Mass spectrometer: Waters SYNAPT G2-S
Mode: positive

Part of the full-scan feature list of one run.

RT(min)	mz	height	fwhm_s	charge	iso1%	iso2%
21.79	482.1857	4.9e2	29	-	-	-
21.87	804.2299	1.2e3	131	-	-	-
21.87	817.2390	8.6e2	223	-	-	-
21.87	769.2430	7.4e2	93	-	-	-
21.87	692.1419	7.1e2	97	-	-	-
21.87	537.2421	7.0e2	59	-	-	-
21.87	639.1727	6.9e2	33	-	-	-
21.87	593.1719	6.8e2	55	-	-	-
21.87	250.1900	6.5e2	42	-	-	-
21.87	120.1021	6.4e2	79	-	-	-
21.87	841.3941	6.4e2	85	-	-	-
21.87	305.1839	6.1e2	26	-	-	-
21.87	765.1729	6.0e2	26	-	-	-
21.87	731.2249	4.9e2	50	-	-	-
21.87	619.0910	4.7e2	29	-	-	-
21.94	347.1809	1.0e3	147	-	-	-
21.94	787.3202	8.0e2	67	-	-	-
21.94	826.1413	7.3e2	185	-	-	-
21.94	755.3050	7.1e2	55	-	-	-
21.94	611.3500	7.0e2	55	-	-	-
21.94	152.1067	6.3e2	80	-	-	-
21.94	826.2728	6.1e2	37	-	-	-
21.94	755.1667	5.9e2	51	-	-	-
21.94	716.1783	5.6e2	55	-	-	-
22.02	793.1595	1.9e3	143	-	-	-
22.02	721.2551	1.4e3	93	-	-	-
22.02	752.2358	1.0e3	67	-	-	-
22.02	568.1624	7.1e2	71	-	-	-
22.02	416.0331	6.9e2	38	-	-	-
22.02	139.1230	6.0e2	185	-	-	-
22.02	798.1166	5.7e2	29	-	-	-
22.02	177.1117	5.5e2	38	-	-	-
22.02	840.4034	5.2e2	47	-	-	-
22.08	661.1150	2.2e3	109	-	-	-
22.08	837.1982	1.5e3	47	-	-	-
22.08	705.2484	1.1e3	33	-	-	-
22.08	738.2719	9.5e2	102	-	-	-
22.08	807.2969	9.4e2	29	1	72	-
22.08	212.2005	7.5e2	152	-	-	-
22.08	583.1790	6.7e2	29	-	-	-
22.08	649.4152	5.6e2	26	-	-	-
22.16	848.2494	1.0e3	21	-	-	-
22.16	539.1847	8.1e2	85	-	-	-
22.16	803.2132	7.9e2	42	-	-	-
22.16	121.0288	4.7e2	29	-	-	-
22.22	739.1523	1.2e3	130	-	-	-
22.22	700.1822	1.1e3	38	-	-	-
22.22	567.3264	1.1e3	125	-	-	-
22.22	541.2593	9.4e2	201	-	-	-
22.22	789.1757	6.7e2	38	-	-	-
22.22	664.4545	6.1e2	59	-	-	-
22.28	618.0828	1.8e3	24	-	-	-
22.28	818.2258	1.6e3	88	1	56	-
22.28	676.1031	1.1e3	114	-	-	-
22.28	825.1479	1.0e3	29	-	-	-
22.28	679.1160	1.0e3	50	-	-	-
22.28	589.1068	8.7e2	114	-	-	-
22.28	615.1849	7.4e2	105	-	-	-
22.28	627.3196	7.3e2	24	-	-	-
22.28	585.2846	7.0e2	59	-	-	-
22.28	329.2293	6.4e2	38	-	-	-
22.28	266.9976	6.0e2	21	-	-	-
22.36	721.1546	1.5e3	29	-	-	-
22.36	842.2706	1.2e3	34	-	-	-
22.36	827.2189	6.7e2	29	-	-	-
22.36	504.1058	6.6e2	97	-	-	-
22.36	517.1672	6.2e2	80	-	-	-
22.36	576.2619	6.1e2	50	-	-	-
22.36	493.2174	5.0e2	26	-	-	-
22.43	715.1688	1.5e3	80	-	-	-
22.43	824.2850	1.3e3	59	-	-	-
22.43	513.1994	7.1e2	88	-	-	-
22.43	795.1258	5.7e2	43	-	-	-
22.51	639.1821	1.5e3	33	-	-	-
22.51	744.1954	1.1e3	76	-	-	-
22.51	393.2067	1.1e3	133	-	-	-
22.51	430.3873	9.8e2	140	-	-	-
22.51	769.2930	8.5e2	29	-	-	-
22.51	764.2857	8.4e2	17	-	-	-
22.51	678.0654	8.3e2	26	-	-	-
22.51	824.1806	6.8e2	62	-	-	-
22.51	581.1397	6.6e2	55	-	-	-
22.57	703.1316	1.3e3	93	-	-	-
22.57	459.4742	1.1e3	373	-	-	-
22.57	551.1792	7.8e2	47	-	-	-
22.57	802.3472	6.9e2	38	-	-	-
22.57	740.1521	4.6e2	45	-	-	-
22.65	661.1463	2.9e3	88	-	-	-
22.65	679.1336	1.0e3	47	-	-	-
22.65	101.9499	9.5e2	143	-	-	-
22.65	509.1765	8.7e2	114	-	-	-
22.65	469.1158	8.3e2	26	-	-	-
22.65	722.1482	7.9e2	47	-	-	-
22.65	649.4224	7.7e2	64	-	-	-
22.65	765.1715	7.7e2	24	-	-	-
22.65	302.1431	7.7e2	17	-	-	-
22.65	721.2431	6.8e2	71	-	-	-
22.65	103.9554	5.7e2	33	-	-	-
22.65	454.2124	5.5e2	21	-	-	-
22.71	256.9636	1.0e3	138	-	-	-
22.71	837.2459	8.9e2	29	-	-	-
22.71	726.9849	7.0e2	85	-	-	-
22.71	748.1702	6.6e2	29	-	-	-
22.77	639.1879	1.3e3	126	-	-	-
22.77	815.2062	1.1e3	93	-	-	-
22.77	825.2946	9.7e2	105	-	-	-
22.77	732.1904	7.5e2	97	-	-	-
22.77	411.1807	6.8e2	59	-	-	-
22.77	784.9416	6.3e2	33	-	-	-
22.85	785.3215	1.6e3	29	-	-	-
22.85	495.1564	1.1e3	21	-	-	-
22.85	802.3389	9.5e2	83	-	-	-
22.92	825.2665	1.9e3	26	-	-	-
22.92	836.2396	1.3e3	29	-	-	-
22.92	840.3914	1.3e3	118	-	-	-
22.92	723.5076	9.8e2	294	-	-	-
22.92	651.0542	8.7e2	180	-	-	-
22.92	701.1636	7.8e2	47	-	-	-
22.92	541.2537	7.4e2	38	-	-	-
22.92	469.0716	7.4e2	105	-	-	-
22.92	791.1970	7.1e2	76	-	-	-
22.92	152.1070	7.1e2	62	-	-	-
22.92	664.4514	6.9e2	34	-	-	-
22.92	473.3234	5.9e2	17	-	-	-
22.92	167.1546	5.8e2	43	-	-	-
23.00	539.1570	1.0e3	72	-	-	-
23.00	583.2999	8.7e2	176	-	-	-
23.00	769.2359	6.1e2	45	-	-	-
23.00	760.1484	5.4e2	42	-	-	-
23.06	678.0727	9.1e2	38	-	-	-
23.06	799.3317	8.0e2	67	-	-	-
23.06	495.1906	6.7e2	42	-	-	-
23.06	335.1096	6.6e2	93	-	-	-
23.06	493.2178	5.4e2	26	-	-	-
23.14	320.2169	8.8e2	85	-	-	-
23.14	819.2216	8.3e2	17	-	-	-
23.14	615.1768	7.9e2	33	-	-	-
23.14	283.0466	6.2e2	42	-	-	-
23.14	111.0918	6.1e2	113	-	-	-
23.14	177.1111	5.9e2	33	-	-	-
23.14	723.1485	5.5e2	21	-	-	-
23.20	662.2187	8.5e2	75	-	-	-
23.20	755.2990	8.3e2	97	-	-	-
23.20	429.3171	7.3e2	80	-	-	-
23.20	782.9420	7.0e2	38	-	-	-
23.20	847.2478	6.0e2	42	-	-	-
23.20	803.3244	5.0e2	42	-	-	-
23.26	661.1076	1.5e3	55	-	-	-
23.26	273.1667	9.5e2	97	-	-	-
23.26	839.2595	8.6e2	88	-	-	-
23.26	825.3062	7.0e2	34	-	-	-
23.26	171.1486	5.7e2	42	-	-	-
23.34	848.2377	1.3e3	59	-	-	-
23.34	323.1293	7.2e2	71	-	-	-
23.34	726.2122	6.3e2	29	-	-	-
23.34	826.3009	6.3e2	55	-	-	-
23.34	668.6122	5.9e2	55	-	-	-
23.34	285.2016	5.5e2	47	-	-	-
23.34	158.0122	5.5e2	29	-	-	-
23.34	766.1671	4.9e2	50	-	-	-
23.41	430.0864	6.7e2	29	-	-	-
23.41	246.1246	6.2e2	50	-	-	-
23.41	585.2871	6.2e2	50	-	-	-
23.41	496.1641	5.4e2	34	-	-	-
23.41	441.2942	4.4e2	26	-	-	-
23.49	123.9408	9.6e2	318	-	-	-
23.49	744.1823	9.4e2	43	-	-	-
23.49	325.3279	8.2e2	71	-	-	-
23.49	717.2398	6.3e2	22	-	-	-
23.55	764.2623	9.9e2	33	-	-	-
23.55	691.1456	9.6e2	42	-	-	-
23.55	597.1711	9.2e2	34	-	-	-
23.55	775.1968	6.9e2	24	-	-	-
23.63	367.1545	9.9e2	159	-	-	-
23.63	752.2375	8.7e2	34	-	-	-
23.63	848.2459	8.2e2	55	-	-	-
23.63	803.3387	7.0e2	33	-	-	-
23.63	392.2901	5.4e2	50	-	-	-
23.69	567.1586	2.2e3	192	-	-	-
23.69	774.2180	1.6e3	67	-	-	-
23.69	841.1486	1.3e3	38	-	-	-
23.69	835.1694	1.1e3	54	1	79	-
23.69	831.2435	1.1e3	42	-	-	-
23.69	657.0643	9.2e2	37	-	-	-
23.69	195.1562	6.1e2	34	-	-	-
23.69	336.6890	6.0e2	38	-	-	-
23.69	561.3692	5.8e2	29	-	-	-
23.69	429.2940	5.5e2	42	-	-	-
23.69	408.2843	5.1e2	21	-	-	-
23.75	743.2066	2.8e3	42	1	31	-
23.75	705.2322	8.4e2	38	-	-	-
23.75	609.1598	7.8e2	67	-	-	-
23.75	305.1847	7.1e2	76	-	-	-
23.83	785.2254	1.8e3	17	-	-	-
23.83	497.2284	1.4e3	29	-	-	-
23.83	345.2013	1.4e3	47	-	-	-
23.83	722.1506	1.1e3	38	-	-	-
23.83	693.4392	8.5e2	50	-	-	-
23.83	477.2947	6.7e2	62	-	-	-
23.83	826.2596	5.7e2	47	-	-	-
23.83	725.1380	5.6e2	38	-	-	-
23.90	635.0986	1.3e3	62	-	-	-
23.90	493.2176	5.6e2	29	-	-	-
23.98	479.2735	8.0e2	102	-	-	-
23.98	755.1694	7.9e2	54	-	-	-
23.98	702.4086	7.4e2	62	-	-	-
24.04	643.1742	1.7e3	88	-	-	-
24.04	825.2587	1.6e3	85	-	-	-
24.04	782.2598	1.0e3	93	-	-	-
24.04	793.1723	7.6e2	24	-	-	-
24.04	743.1646	6.4e2	88	-	-	-
24.04	250.1906	6.1e2	75	-	-	-
24.12	732.1947	8.3e2	59	-	-	-
24.12	294.9287	6.6e2	38	-	-	-
24.12	543.1221	6.2e2	55	-	-	-
24.12	486.0832	5.6e2	47	-	-	-
24.18	785.2052	1.3e3	33	-	-	-
24.18	537.2430	1.0e3	92	-	-	-
24.18	829.2343	7.8e2	24	-	-	-
24.18	141.9132	6.8e2	43	-	-	-
24.18	433.2578	6.8e2	88	-	-	-
24.18	459.3064	5.8e2	29	-	-	-
24.18	405.2197	5.7e2	33	-	-	-
24.24	757.1875	1.5e3	67	-	-	-
24.24	760.3260	9.7e2	29	-	-	-
24.24	826.2752	6.2e2	50	-	-	-
24.32	774.1991	8.5e2	50	-	-	-
24.32	739.1550	8.1e2	47	-	-	-
24.32	769.2399	7.9e2	54	-	-	-
24.32	329.3146	7.7e2	71	-	-	-
24.32	615.1821	6.0e2	54	-	-	-
24.47	691.1448	1.4e3	38	-	-	-
24.47	841.1528	1.3e3	29	-	-	-
24.61	744.1792	8.3e2	24	-	-	-
